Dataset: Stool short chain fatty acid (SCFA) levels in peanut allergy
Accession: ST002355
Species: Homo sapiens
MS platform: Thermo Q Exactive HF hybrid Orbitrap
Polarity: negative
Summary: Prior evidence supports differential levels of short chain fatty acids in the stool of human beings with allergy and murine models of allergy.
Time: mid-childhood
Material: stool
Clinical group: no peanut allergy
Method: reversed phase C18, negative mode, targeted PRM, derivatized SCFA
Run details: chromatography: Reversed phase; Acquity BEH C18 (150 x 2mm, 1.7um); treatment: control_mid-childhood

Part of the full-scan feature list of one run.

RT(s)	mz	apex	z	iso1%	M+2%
621	345.038	9.1e3	-	-	-
621	199.133	1.2e4	-	-	-
621	394.976	9.2e3	-	-	-
622	457.032	8.6e3	-	-	-
622	217.144	2.1e4	-	-	-
622	440.231	1.7e4	-	-	-
622	234.983	1.2e4	-	-	-
622	313.032	8.8e3	-	-	-
622	235.861	1.8e4	-	-	-
622	307.018	1.1e4	-	-	-
622	309.018	9.2e3	-	-	-
622	251.864	8.4e3	-	-	-
622	346.998	7.3e3	-	-	-
622	299.012	7.2e3	-	-	-
622	186.998	8.5e3	-	-	-
622	174.914	8.5e3	-	-	-
622	204.989	7.3e3	-	-	-
622	185.002	6.7e3	-	-	-
623	306.986	1.2e4	-	-	-
623	356.979	1.1e4	-	-	-
623	343.867	9.0e3	-	-	-
623	329.023	8.0e3	-	-	-
623	304.914	7.8e3	-	-	-
623	215.129	7.7e3	-	-	-
623	392.999	9.8e3	-	-	-
623	361.014	8.7e3	-	-	-
623	452.998	8.7e3	-	-	-
623	463.002	8.1e3	-	-	-
623	345.038	8.0e3	-	-	-
623	219.845	9.9e3	-	-	-
623	312.990	9.5e3	-	-	-
623	415.041	8.3e3	-	-	-
623	236.979	7.8e3	-	-	-
623	286.992	6.8e3	-	-	-
623	459.011	7.0e3	-	-	-
624	207.005	9.6e3	-	-	-
624	185.027	8.1e3	-	-	-
624	261.016	7.4e3	-	-	-
624	434.991	1.0e4	-	-	-
624	459.047	8.9e3	-	-	-
